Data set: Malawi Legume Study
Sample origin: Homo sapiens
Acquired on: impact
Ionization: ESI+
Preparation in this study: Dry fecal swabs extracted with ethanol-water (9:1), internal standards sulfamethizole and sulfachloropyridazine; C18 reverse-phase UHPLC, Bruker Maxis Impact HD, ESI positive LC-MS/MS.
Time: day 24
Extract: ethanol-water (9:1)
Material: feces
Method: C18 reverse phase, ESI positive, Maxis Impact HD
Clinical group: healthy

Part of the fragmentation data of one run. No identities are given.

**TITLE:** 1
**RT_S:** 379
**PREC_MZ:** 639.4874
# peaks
(321.212 12);
(339.222 98);
(340.223 21);
(357.233 83);
(358.236 16);
(375.240 35);
(376.243 10);
(639.488 100)
//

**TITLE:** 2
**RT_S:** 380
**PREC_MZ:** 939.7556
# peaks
(321.211 9);
(339.221 39);
(340.225 9);
(345.239 6);
(357.231 46);
(358.235 8);
(375.244 19);
(376.247 5);
(639.488 100);
(640.492 42);
(641.490 9)
//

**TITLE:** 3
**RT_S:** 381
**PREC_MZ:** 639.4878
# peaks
(130.091 5);
(184.076 5);
(321.210 11);
(322.220 7);
(337.105 6);
(339.223 100);
(340.224 13);
(340.700 5);
(357.079 6);
(357.232 92);
(358.187 6);
(358.239 13);
(359.238 5);
(375.243 41);
(376.237 6);
(487.845 5);
(512.234 6);
(639.486 85)
//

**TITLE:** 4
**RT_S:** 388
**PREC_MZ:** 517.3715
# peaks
(86.100 14);
(104.109 7);
(125.004 13);
(184.077 34);
(184.948 10);
(283.190 8);
(308.895 7);
(347.192 8);
(357.222 8);
(374.695 10);
(428.749 8);
(459.250 14);
(460.027 11);
(460.264 13);
(494.423 8);
(515.263 8);
(515.314 10);
(517.371 100)
//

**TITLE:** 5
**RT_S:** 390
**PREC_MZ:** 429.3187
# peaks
(85.034 12);
(104.113 9);
(124.999 11);
(165.098 12);
(170.009 10);
(198.978 8);
(205.123 9);
(227.150 8);
(228.988 9);
(262.977 9);
(310.904 9);
(327.191 9);
(349.150 9);
(361.169 11);
(371.178 9);
(373.234 14);
(427.308 11);
(429.324 100)
//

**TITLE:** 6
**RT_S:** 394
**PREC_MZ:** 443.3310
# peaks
(152.022 13);
(154.050 13);
(164.063 12);
(197.073 13);
(200.048 13);
(201.016 12);
(208.067 14);
(253.092 19);
(277.070 17);
(392.962 12);
(393.118 12);
(393.940 12);
(399.489 12);
(413.241 18);
(425.738 14);
(428.138 100);
(429.138 35);
(433.018 13)
//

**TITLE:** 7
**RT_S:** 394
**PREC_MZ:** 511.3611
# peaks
(81.038 13);
(104.110 43);
(109.107 33);
(125.005 51);
(133.106 15);
(142.030 100);
(143.031 15);
(151.145 14);
(175.152 21);
(184.075 75);
(224.987 22);
(248.940 16);
(337.269 28);
(369.351 69);
(370.353 25);
(427.278 15);
(464.291 18);
(511.363 49)
//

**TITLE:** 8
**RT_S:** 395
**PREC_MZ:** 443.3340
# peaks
(82.048 5);
(126.057 4);
(145.070 6);
(172.960 5);
(231.086 4);
(251.078 5);
(267.064 5);
(314.232 4);
(321.076 7);
(338.691 6);
(339.020 6);
(341.140 5);
(355.006 4);
(355.213 4);
(376.992 4);
(384.924 4);
(428.134 29);
(443.336 100)
//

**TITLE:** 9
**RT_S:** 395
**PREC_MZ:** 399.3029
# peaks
(85.033 100);
(133.108 25);
(133.974 24);
(212.149 37);
(228.130 25);
(274.016 27);
(310.321 40);
(327.189 35);
(335.028 23);
(335.256 26);
(347.107 31);
(351.982 27);
(368.989 25);
(373.932 32);
(388.780 30);
(389.343 23);
(391.664 31);
(397.751 23)
//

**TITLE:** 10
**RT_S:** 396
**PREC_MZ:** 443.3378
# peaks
(95.091 6);
(137.024 5);
(182.044 5);
(201.060 5);
(293.080 15);
(339.095 9);
(356.130 11);
(362.335 6);
(365.059 6);
(382.247 6);
(421.795 6);
(428.136 48);
(429.138 9);
(429.171 6);
(432.187 9);
(438.340 6);
(441.380 10);
(443.334 100)
//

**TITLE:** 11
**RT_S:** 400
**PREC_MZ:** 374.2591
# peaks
(81.076 6);
(83.091 5);
(112.031 5);
(123.120 6);
(131.005 4);
(149.015 9);
(167.026 10);
(206.128 6);
(243.144 19);
(245.242 5);
(246.234 3);
(247.246 3);
(260.145 3);
(263.241 5);
(337.208 14);
(338.211 5);
(355.234 4);
(374.258 100)
//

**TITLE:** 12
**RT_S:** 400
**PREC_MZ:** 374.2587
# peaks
(112.007 7);
(149.012 14);
(151.018 6);
(167.027 7);
(171.980 5);
(175.151 8);
(206.113 8);
(218.105 5);
(235.140 5);
(243.153 8);
(263.236 9);
(273.139 5);
(331.210 5);
(337.208 29);
(348.001 5);
(355.670 7);
(357.240 6);
(374.260 100)
//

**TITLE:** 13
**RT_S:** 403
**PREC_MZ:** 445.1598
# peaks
(148.061 4);
(155.056 6);
(208.059 5);
(254.103 6);
(367.074 4);
(377.263 8);
(405.150 7);
(428.093 4);
(428.134 29);
(429.139 9);
(443.228 8);
(443.333 100);
(445.161 12)
//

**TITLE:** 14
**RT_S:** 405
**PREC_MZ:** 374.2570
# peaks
(89.064 7);
(95.067 7);
(123.120 7);
(133.973 9);
(147.119 8);
(149.018 8);
(158.994 11);
(206.128 7);
(227.030 7);
(266.111 7);
(295.187 7);
(312.177 8);
(316.879 8);
(337.184 10);
(337.301 9);
(349.002 8);
(372.347 10);
(374.260 100)
//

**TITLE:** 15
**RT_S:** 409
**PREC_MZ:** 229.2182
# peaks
(75.050 4);
(79.058 5);
(85.106 11);
(89.065 16);
(91.986 5);
(97.072 9);
(97.108 4);
(103.080 6);
(111.082 5);
(117.096 13);
(123.120 4);
(135.122 7);
(159.147 4);
(163.149 7);
(185.167 5);
(193.126 4);
(197.015 4);
(229.219 100)
//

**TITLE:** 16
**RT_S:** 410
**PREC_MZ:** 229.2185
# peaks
(77.044 4);
(81.072 4);
(85.104 9);
(89.065 8);
(95.088 6);
(97.069 7);
(100.089 4);
(103.079 15);
(115.077 4);
(121.092 6);
(129.135 4);
(131.108 3);
(139.054 4);
(187.165 4);
(187.185 4);
(189.121 4);
(191.183 5);
(229.219 100)
//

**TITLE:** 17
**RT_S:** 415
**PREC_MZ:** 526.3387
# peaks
(84.091 5);
(85.106 6);
(104.116 6);
(106.054 18);
(125.003 13);
(184.076 100);
(185.081 6);
(341.307 30);
(342.306 7);
(353.321 6);
(421.292 6);
(453.993 6);
(466.246 7);
(467.185 6);
(467.257 6);
(471.277 6);
(506.380 11);
(524.379 48)
//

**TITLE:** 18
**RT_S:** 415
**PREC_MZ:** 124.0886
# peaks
(84.967 8);
(97.084 11);
(124.089 100)
//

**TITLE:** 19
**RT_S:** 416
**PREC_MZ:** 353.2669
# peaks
(75.031 7);
(79.024 7);
(93.039 8);
(112.031 7);
(140.109 8);
(173.108 6);
(184.075 9);
(231.144 10);
(294.159 7);
(313.269 16);
(321.755 7);
(331.693 12);
(332.310 11);
(334.107 8);
(342.759 8);
(350.239 11);
(350.765 11);
(353.266 100)
//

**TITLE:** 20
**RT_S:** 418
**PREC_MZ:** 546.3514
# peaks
(85.033 9);
(96.091 8);
(107.968 8);
(112.993 8);
(137.024 7);
(140.065 8);
(146.988 12);
(260.073 7);
(286.890 8);
(313.216 10);
(417.771 8);
(430.370 9);
(463.824 7);
(487.275 68);
(493.919 10);
(543.516 7);
(543.813 9);
(546.358 100)
//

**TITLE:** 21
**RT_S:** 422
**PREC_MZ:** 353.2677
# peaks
(95.019 8);
(97.107 9);
(147.019 13);
(159.077 11);
(167.023 8);
(184.073 9);
(186.952 6);
(195.093 6);
(207.102 9);
(249.237 9);
(254.255 6);
(264.269 7);
(270.203 7);
(282.886 11);
(319.132 8);
(331.300 10);
(338.332 6);
(353.269 100)
//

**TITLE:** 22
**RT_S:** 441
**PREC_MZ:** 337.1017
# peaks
(80.951 10);
(84.962 8);
(135.009 9);
(184.894 5);
(187.146 5);
(243.057 6);
(247.188 5);
(269.002 8);
(290.888 6);
(293.075 6);
(302.111 6);
(306.261 6);
(331.219 9);
(335.293 6);
(337.106 100)
//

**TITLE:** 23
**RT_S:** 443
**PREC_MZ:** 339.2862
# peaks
(83.087 8);
(95.090 7);
(167.146 6);
(203.962 5);
(257.111 5);
(320.147 9);
(337.043 7);
(337.105 45);
(337.171 6);
(339.287 100)
//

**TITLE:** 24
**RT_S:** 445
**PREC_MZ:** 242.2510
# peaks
(84.083 56);
(121.102 32);
(242.251 100)
//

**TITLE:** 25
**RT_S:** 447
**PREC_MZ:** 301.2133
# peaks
(83.094 3);
(85.103 4);
(96.092 3);
(104.080 6);
(136.121 3);
(141.083 3);
(149.138 4);
(174.081 3);
(182.182 3);
(184.895 3);
(240.251 12);
(257.246 5);
(258.256 10);
(275.260 4);
(276.268 7);
(282.278 4);
(299.261 3);
(301.211 100)
//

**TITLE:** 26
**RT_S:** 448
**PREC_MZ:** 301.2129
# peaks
(84.091 2);
(86.110 4);
(91.068 2);
(97.104 2);
(98.108 1);
(107.091 3);
(132.048 1);
(168.043 2);
(201.157 2);
(239.234 2);
(240.240 6);
(257.243 2);
(258.257 16);
(259.254 6);
(276.259 4);
(299.148 2);
(299.229 2);
(301.212 100)
//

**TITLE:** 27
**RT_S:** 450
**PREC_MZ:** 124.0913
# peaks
(115.968 9);
(116.979 6);
(124.092 100)
//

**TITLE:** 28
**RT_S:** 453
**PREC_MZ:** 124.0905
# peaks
(83.066 6);
(84.053 6);
(96.063 5);
(124.090 100)
//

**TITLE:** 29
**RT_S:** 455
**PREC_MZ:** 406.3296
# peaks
(113.094 3);
(132.013 3);
(139.154 4);
(141.073 3);
(166.054 7);
(243.072 4);
(266.245 4);
(280.109 4);
(321.208 4);
(339.224 24);
(340.223 6);
(357.225 6);
(360.317 15);
(361.977 4);
(363.194 4);
(369.404 5);
(404.364 4);
(406.327 100)
//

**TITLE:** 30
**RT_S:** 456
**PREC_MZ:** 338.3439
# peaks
(123.120 70);
(149.024 45);
(163.157 73);
(167.038 58);
(177.043 75);
(184.071 67);
(184.950 63);
(203.025 58);
(225.093 100);
(242.855 40);
(253.154 48);
(261.013 45);
(269.088 50);
(281.083 63);
(321.285 80);
(321.339 58)
//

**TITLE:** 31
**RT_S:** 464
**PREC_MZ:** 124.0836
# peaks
(83.067 100)
//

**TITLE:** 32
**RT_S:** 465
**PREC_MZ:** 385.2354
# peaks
(80.952 7);
(90.983 8);
(114.091 6);
(125.000 7);
(218.988 6);
(244.848 6);
(269.866 8);
(278.227 7);
(285.223 9);
(310.154 9);
(338.351 10);
(339.297 8);
(340.875 8);
(364.082 8);
(368.402 6);
(383.158 6);
(383.279 9);
(385.234 100)
//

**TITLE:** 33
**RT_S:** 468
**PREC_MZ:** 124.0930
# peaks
(83.067 100);
(105.047 39);
(116.976 55)
//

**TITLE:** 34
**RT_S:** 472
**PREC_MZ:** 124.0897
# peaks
(83.065 6);
(124.090 100)
//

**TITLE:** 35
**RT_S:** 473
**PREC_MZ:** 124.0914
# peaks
(83.063 6);
(116.979 3);
(124.090 100)
//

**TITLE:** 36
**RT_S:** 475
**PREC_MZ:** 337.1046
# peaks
(80.951 7);
(85.035 11);
(144.001 10);
(149.138 6);
(151.098 6);
(184.074 8);
(184.894 6);
(195.014 8);
(214.876 6);
(218.994 8);
(223.098 7);
(250.112 6);
(290.889 12);
(332.854 6);
(335.269 9);
(337.104 100)
//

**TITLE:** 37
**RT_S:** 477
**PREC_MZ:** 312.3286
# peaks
(107.091 6);
(149.065 6);
(149.136 5);
(185.894 5);
(193.083 4);
(214.872 5);
(228.887 4);
(237.103 4);
(244.848 4);
(252.879 4);
(270.281 11);
(272.035 4);
(272.150 5);
(308.898 5);
(309.118 4);
(310.130 4);
(310.310 10);
(312.330 100)
//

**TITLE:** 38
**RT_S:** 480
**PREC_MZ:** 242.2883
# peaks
(85.106 6);
(160.115 5);
(184.894 14);
(242.288 100)
//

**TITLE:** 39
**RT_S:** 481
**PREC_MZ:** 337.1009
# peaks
(111.122 5);
(140.894 5);
(149.136 4);
(182.899 6);
(184.042 5);
(250.064 5);
(251.089 4);
(310.848 4);
(335.188 9);
(337.104 100)
//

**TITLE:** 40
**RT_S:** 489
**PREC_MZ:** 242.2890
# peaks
(85.106 10);
(99.125 8);
(163.151 6);
(242.287 100)
//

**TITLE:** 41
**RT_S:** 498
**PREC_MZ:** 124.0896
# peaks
(83.064 3);
(101.954 1);
(115.969 2);
(124.090 100)
//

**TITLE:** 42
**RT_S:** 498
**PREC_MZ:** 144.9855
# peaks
(81.078 9);
(85.043 6);
(109.976 6);
(121.970 100);
(123.968 11);
(127.985 8);
(131.966 8);
(144.983 44)
//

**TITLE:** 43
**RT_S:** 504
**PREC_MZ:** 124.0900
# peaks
(116.977 2);
(124.090 100)
//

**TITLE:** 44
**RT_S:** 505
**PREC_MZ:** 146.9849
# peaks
(121.077 5);
(121.967 8);
(123.967 100);
(124.077 10);
(133.966 6)
//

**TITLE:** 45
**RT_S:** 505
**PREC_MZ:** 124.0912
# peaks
(83.063 3);
(84.061 1);
(106.070 1);
(115.969 3);
(124.090 100)
//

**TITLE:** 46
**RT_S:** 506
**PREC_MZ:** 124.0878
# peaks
(83.065 2);
(112.953 1);
(116.978 2);
(124.091 100)
//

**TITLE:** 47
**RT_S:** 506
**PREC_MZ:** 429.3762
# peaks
(81.077 8);
(139.125 9);
(142.081 8);
(158.974 8);
(184.070 7);
(199.151 7);
(201.129 10);
(226.958 20);
(381.832 9);
(388.875 11);
(393.346 11);
(394.362 8);
(403.226 10);
(411.364 11);
(415.241 8);
(427.311 8);
(427.360 19);
(429.372 100)
//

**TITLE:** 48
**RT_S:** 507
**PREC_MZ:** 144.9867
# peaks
(118.069 7);
(121.968 100);
(122.973 6);
(123.971 6);
(131.971 19);
(143.108 5)
//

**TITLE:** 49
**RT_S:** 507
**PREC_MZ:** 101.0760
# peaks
(93.060 4);
(101.077 100)
//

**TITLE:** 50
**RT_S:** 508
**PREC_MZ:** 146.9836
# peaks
(84.045 6);
(118.966 5);
(119.979 9);
(123.968 100);
(133.950 7);
(146.986 14)
//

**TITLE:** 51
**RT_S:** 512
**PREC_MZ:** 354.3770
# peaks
(90.979 8);
(103.078 17);
(119.961 7);
(147.993 7);
(158.159 5);
(164.876 6);
(205.920 7);
(226.945 6);
(284.821 16);
(285.818 5);
(313.310 7);
(314.319 5);
(315.353 7);
(330.900 9);
(332.764 7);
(338.343 10);
(352.335 10);
(354.375 100)
//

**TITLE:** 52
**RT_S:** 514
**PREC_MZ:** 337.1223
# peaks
(97.103 67);
(98.102 40);
(101.103 74);
(137.133 56);
(184.894 63);
(200.948 84);
(212.209 100);
(244.852 49);
(248.247 47);
(291.230 47)
//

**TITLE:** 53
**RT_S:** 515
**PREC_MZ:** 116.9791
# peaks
(74.941 98);
(76.938 28);
(85.947 29);
(92.954 100);
(94.946 72);
(102.948 23);
(116.976 55)
//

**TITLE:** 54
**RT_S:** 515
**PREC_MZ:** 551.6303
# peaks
(158.966 19);
(162.908 18);
(184.893 25);
(190.904 36);
(241.002 17);
(243.042 19);
(252.268 16);
(272.184 19);
(282.275 24);
(298.350 32);
(299.357 22);
(356.253 18);
(364.877 16);
(381.172 15);
(425.218 18);
(478.681 16);
(531.375 19);
(551.623 100)
//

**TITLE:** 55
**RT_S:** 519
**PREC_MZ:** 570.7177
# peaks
(124.083 13);
(135.008 9);
(152.120 9);
(184.889 14);
(200.953 10);
(233.074 9);
(248.238 11);
(256.262 9);
(277.156 9);
(282.279 12);
(336.912 12);
(342.773 15);
(521.557 12);
(567.448 10);
(568.508 15);
(568.569 72);
(568.671 14);
(570.716 100)
//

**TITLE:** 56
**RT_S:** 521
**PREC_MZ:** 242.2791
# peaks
(85.106 42);
(176.065 57);
(184.093 48);
(184.889 100)
//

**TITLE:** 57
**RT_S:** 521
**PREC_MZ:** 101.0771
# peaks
(83.091 14);
(90.006 7);
(98.007 5);
(101.075 100)
//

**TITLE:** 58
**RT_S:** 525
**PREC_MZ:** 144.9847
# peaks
(104.048 4);
(121.970 100);
(123.968 6);
(131.968 12);
(144.986 29)
//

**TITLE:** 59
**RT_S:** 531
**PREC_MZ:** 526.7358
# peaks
(123.123 8);
(146.919 11);
(158.970 14);
(184.075 8);
(184.892 31);
(190.904 100);
(208.915 28);
(209.079 8);
(226.955 28);
(342.770 11);
(346.790 10);
(352.801 17);
(358.807 12);
(361.183 10);
(362.897 8);
(388.852 9);
(483.692 9);
(523.602 15)
//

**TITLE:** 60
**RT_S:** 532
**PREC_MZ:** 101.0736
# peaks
(83.091 6);
(89.001 11);
(98.011 9);
(101.074 100)
//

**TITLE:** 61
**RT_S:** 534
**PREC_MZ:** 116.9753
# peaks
(74.942 53);
(76.938 29);
(92.951 46);
(102.949 26);
(116.973 100)
//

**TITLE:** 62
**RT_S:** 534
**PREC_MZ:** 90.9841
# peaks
(88.011 100);
(89.008 22)
//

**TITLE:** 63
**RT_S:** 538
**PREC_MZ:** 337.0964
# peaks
(169.034 50);
(192.109 59);
(207.143 100);
(208.895 59);
(223.909 91);
(225.095 66);
(258.865 66);
(269.000 78);
(335.224 87)
//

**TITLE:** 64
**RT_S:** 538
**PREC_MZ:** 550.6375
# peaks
(111.120 3);
(158.967 3);
(190.904 4);
(232.973 2);
(246.974 3);
(253.223 4);
(298.348 8);
(299.354 4);
(340.923 3);
(353.309 3);
(384.753 3);
(384.949 2);
(395.052 3);
(476.679 3);
(516.525 3);
(517.280 3);
(547.331 5);
(550.629 100)
//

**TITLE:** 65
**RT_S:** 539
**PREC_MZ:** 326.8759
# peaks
(90.980 100);
(95.050 5);
(118.968 8);
(152.125 8);
(158.966 32);
(194.221 5);
(210.882 6);
(220.865 5);
(225.986 8);
(228.899 7);
(237.909 8);
(238.885 6);
(240.076 8);
(240.871 6);
(245.872 7);
(261.894 18);
(279.906 7);
(286.909 6)
//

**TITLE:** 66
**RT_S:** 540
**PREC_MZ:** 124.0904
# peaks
(83.065 1);
(84.065 1);
(107.065 1);
(115.962 1);
(116.977 1);
(124.091 100)
//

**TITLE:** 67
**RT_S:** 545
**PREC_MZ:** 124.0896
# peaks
(81.073 1);
(83.068 1);
(115.972 1);
(121.918 1);
(124.091 100)
//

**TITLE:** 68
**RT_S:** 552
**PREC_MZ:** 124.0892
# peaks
(83.065 2);
(115.966 1);
(124.090 100)
//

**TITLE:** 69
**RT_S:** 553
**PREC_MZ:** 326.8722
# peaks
(90.982 100);
(116.976 9);
(126.970 8);
(158.966 54);
(163.144 9);
(190.906 10);
(191.034 7);
(194.963 7);
(213.115 10);
(228.891 7);
(258.895 19);
(262.902 7);
(264.033 7);
(279.906 25);
(281.078 7);
(281.899 7);
(310.313 7);
(325.205 9)
//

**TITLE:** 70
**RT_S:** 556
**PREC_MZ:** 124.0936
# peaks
(83.065 2);
(107.067 1);
(115.971 1);
(116.973 1);
(124.091 100)
//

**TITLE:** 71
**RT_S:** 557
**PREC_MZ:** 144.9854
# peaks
(121.970 100);
(123.967 8);
(131.965 18);
(144.985 23)
//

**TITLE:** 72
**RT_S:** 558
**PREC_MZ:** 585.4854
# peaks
(95.087 3);
(184.891 5);
(190.904 4);
(225.933 3);
(226.884 3);
(265.250 3);
(284.911 3);
(303.234 9);
(328.969 3);
(378.821 4);
(420.803 3);
(420.886 4);
(446.801 3);
(515.014 3);
(541.817 3);
(542.569 3);
(583.395 3);
(585.482 100)
//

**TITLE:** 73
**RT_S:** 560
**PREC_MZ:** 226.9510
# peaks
(90.982 100);
(91.984 9);
(117.984 4);
(125.085 7);
(140.978 4);
(158.966 41);
(161.972 17)
//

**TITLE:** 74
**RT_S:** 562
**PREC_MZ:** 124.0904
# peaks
(83.063 3);
(115.967 1);
(124.090 100)
//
